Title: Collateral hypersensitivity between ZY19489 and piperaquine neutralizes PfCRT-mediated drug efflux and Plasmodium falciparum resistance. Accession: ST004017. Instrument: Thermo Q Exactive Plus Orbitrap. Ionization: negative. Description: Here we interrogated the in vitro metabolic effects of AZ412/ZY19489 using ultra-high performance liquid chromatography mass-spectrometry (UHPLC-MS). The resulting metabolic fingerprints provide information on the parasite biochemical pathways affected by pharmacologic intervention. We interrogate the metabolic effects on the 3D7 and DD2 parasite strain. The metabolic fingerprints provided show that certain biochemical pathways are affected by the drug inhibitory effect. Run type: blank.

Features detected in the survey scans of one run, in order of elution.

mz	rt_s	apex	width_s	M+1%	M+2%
87.044	5	1.6e5	3	-	-
87.046	5	8.7e4	2	-	-
300.127	50	1.1e5	42	-	-
201.025	52	1.4e5	7	13	17
299.006	54	1.6e5	9	-	-
381.009	54	6.0e4	8	-	-
387.026	56	3.2e5	6	9	-
291.007	56	2.6e5	7	7	-
169.048	56	2.5e5	8	-	-
209.004	56	2.4e5	8	6	-
373.010	56	1.5e5	6	-	-
469.029	56	1.2e5	5	-	-
455.013	56	6.4e4	5	-	-
403.000	56	5.8e4	5	-	-
156.991	57	2.9e5	7	-	-
320.997	57	8.6e4	6	-	-
276.992	57	6.1e4	8	-	-
238.994	57	5.6e4	6	-	-
250.166	64	1.3e5	9	13	-
300.127	65	1.3e5	18	-	-
234.976	70	6.1e4	20	-	-
159.939	71	6.8e4	19	-	-
160.935	74	2.2e5	19	-	-
256.104	80	7.9e4	5	-	-
244.067	81	2.8e5	11	7	-
363.151	82	4.4e5	7	11	-
370.140	82	2.4e5	7	15	53
219.045	82	2.1e5	9	-	-
323.096	82	1.7e5	9	11	-
102.976	82	1.1e5	8	-	-
257.088	82	7.4e4	10	-	-
279.049	82	6.8e4	8	-	-
207.068	82	6.4e4	12	-	-
271.103	82	7.3e4	11	-	-
181.098	83	7.4e4	6	-	-
181.047	84	6.5e4	4	-	-
181.089	85	1.0e5	4	-	-
237.091	85	9.0e4	7	-	-
419.170	85	6.0e4	7	-	-
181.089	85	7.8e4	4	-	-
